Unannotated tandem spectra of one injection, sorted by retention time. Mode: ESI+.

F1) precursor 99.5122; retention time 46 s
ions = [(98.513,100)]

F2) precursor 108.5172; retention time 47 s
ions = [(87.002,96),(97.031,82),(98.017,100)]

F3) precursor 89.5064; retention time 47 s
ions = [(80.269,100),(83.998,96),(84.819,61)]

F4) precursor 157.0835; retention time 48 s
ions = [(95.042,13),(106.995,16),(110.074,15),(110.857,12),(111.010,13),(112.089,24),(113.058,15),(113.960,11),(122.035,13),(128.930,15),(131.895,18),(132.023,12),(141.083,14),(157.081,100)]

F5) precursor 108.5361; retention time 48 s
ions = [(78.000,45),(87.002,100),(87.012,56),(99.869,20),(105.009,51),(106.032,37)]

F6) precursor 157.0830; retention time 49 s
ions = [(95.052,16),(97.021,14),(97.062,13),(112.082,24),(132.972,15),(136.069,14),(138.024,17),(139.959,13),(140.079,11),(141.091,15),(143.019,12),(147.031,15),(154.035,20),(157.082,100)]

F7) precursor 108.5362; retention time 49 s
ions = [(84.968,100),(96.013,71),(106.036,23)]

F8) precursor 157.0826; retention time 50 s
ions = [(94.039,11),(98.075,13),(101.059,10),(111.088,12),(112.088,13),(116.972,18),(121.030,15),(124.054,10),(133.066,13),(134.031,14),(140.961,12),(142.044,17),(150.967,12),(157.083,100)]

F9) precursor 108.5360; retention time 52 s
ions = [(90.951,15),(97.515,30),(98.022,26),(98.513,100),(98.817,11),(99.528,6)]

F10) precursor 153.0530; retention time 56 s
ions = [(95.067,41),(109.065,38),(111.040,16),(112.005,45),(117.090,42),(120.020,35),(121.027,100),(125.062,19),(129.018,49),(135.109,51),(153.056,88)]

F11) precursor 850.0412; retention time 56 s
ions = [(232.920,35),(236.954,31),(245.936,32),(248.923,33),(259.905,29),(297.923,29),(320.942,34),(444.109,27),(451.466,30),(635.970,30),(675.973,34),(701.245,31),(731.169,35),(807.992,100)]

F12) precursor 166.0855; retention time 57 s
ions = [(84.961,95),(95.048,41),(95.083,37),(109.970,33),(120.080,77),(123.082,30),(128.987,35),(137.044,63),(143.997,57),(147.973,39),(149.058,40),(153.018,62),(162.006,45),(166.088,100)]

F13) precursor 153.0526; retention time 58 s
ions = [(82.076,64),(111.046,47),(112.066,44),(113.081,61),(117.085,30),(120.018,56),(121.024,45),(124.995,52),(127.050,58),(135.106,57),(136.078,70),(140.039,58),(141.067,49),(153.054,100)]

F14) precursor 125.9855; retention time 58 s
ions = [(84.964,100),(88.953,75),(101.015,75),(102.026,97),(107.087,77),(109.059,89)]

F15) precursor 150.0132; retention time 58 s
ions = [(84.960,26),(86.953,33),(89.062,42),(121.020,19),(123.117,12),(130.967,29),(131.998,33),(139.957,43),(150.013,100)]

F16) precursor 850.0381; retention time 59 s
ions = [(157.082,37),(197.082,33),(232.923,46),(238.963,45),(240.977,31),(317.936,39),(368.900,30),(384.939,30),(495.980,38),(646.561,31),(731.023,32),(770.951,40),(781.757,31),(807.993,100)]

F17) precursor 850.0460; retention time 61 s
ions = [(183.117,28),(258.961,29),(319.917,27),(372.751,28),(451.945,29),(462.468,31),(465.131,33),(473.940,35),(543.981,33),(687.037,33),(744.040,33),(807.985,100),(808.980,30),(809.026,45)]

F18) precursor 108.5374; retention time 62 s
ions = [(86.003,22),(87.005,28),(89.509,40),(96.763,33),(98.009,26),(98.512,100),(98.774,12)]

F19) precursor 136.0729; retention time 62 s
ions = [(89.056,43),(111.991,10),(117.094,49),(118.064,32),(124.017,36),(126.042,43),(133.055,39),(136.072,100)]

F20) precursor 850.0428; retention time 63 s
ions = [(144.039,26),(222.112,27),(225.938,27),(237.938,38),(245.943,29),(416.936,27),(513.032,40),(556.928,27),(599.020,26),(625.084,28),(659.418,37),(675.990,26),(755.837,28),(808.004,100)]

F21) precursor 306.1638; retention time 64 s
ions = [(132.098,52),(141.055,26),(147.073,28),(167.027,21),(170.015,19),(175.073,100),(188.054,24),(247.135,23),(258.143,23),(282.125,29),(288.151,41),(289.170,23),(306.160,24),(306.167,36)]

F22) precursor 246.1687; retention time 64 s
ions = [(100.036,79),(114.098,64),(132.102,61),(132.986,60),(137.103,62),(169.145,59),(179.019,80),(187.106,94),(200.127,80),(209.152,98),(213.031,66),(224.128,60),(229.127,100),(235.073,69)]

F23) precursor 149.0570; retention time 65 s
ions = [(96.097,48),(105.036,54),(127.041,60),(128.020,44),(130.007,69),(130.963,52),(132.002,68),(135.048,61),(135.064,31),(149.059,100)]

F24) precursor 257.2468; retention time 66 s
ions = [(89.067,56),(131.093,52),(132.064,64),(141.086,59),(154.085,53),(171.092,100),(186.000,66),(198.984,55),(205.030,53),(216.056,53),(219.035,53),(220.963,56),(238.984,60),(239.073,57)]

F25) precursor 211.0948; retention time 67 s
ions = [(84.955,37),(143.994,53),(149.059,56),(152.068,17),(165.079,41),(169.085,52),(175.101,47),(177.109,53),(193.020,39),(193.125,43),(195.120,100),(197.003,17),(197.179,23),(207.144,49)]

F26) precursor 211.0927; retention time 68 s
ions = [(84.958,53),(97.103,52),(106.036,50),(137.028,56),(143.995,52),(148.028,68),(149.058,55),(150.055,59),(159.112,62),(164.105,62),(165.054,53),(175.101,62),(195.114,100),(211.095,94)]

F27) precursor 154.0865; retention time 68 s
ions = [(88.038,68),(93.062,75),(95.046,58),(95.088,60),(99.094,49),(105.036,65),(109.067,34),(113.962,67),(121.026,100),(125.004,60),(126.057,39),(137.093,53),(143.042,77),(152.146,15)]

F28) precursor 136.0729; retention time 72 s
ions = [(117.090,16),(124.019,12),(136.073,100)]

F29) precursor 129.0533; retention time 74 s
ions = [(83.051,39),(88.949,40),(101.059,18),(105.040,37),(111.042,28),(111.153,29),(119.034,50),(122.969,29),(129.052,100)]

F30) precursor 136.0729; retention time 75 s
ions = [(97.997,35),(121.105,8),(124.848,17),(126.045,46),(136.072,100)]

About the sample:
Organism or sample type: Homo sapiens
Instrument: maXis
This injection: material: skin swab, middle finger; method: C18 reverse phase, ESI positive, maXis Impact HD; clinical group: healthy; extract: ethanol-water (1:1)
Project: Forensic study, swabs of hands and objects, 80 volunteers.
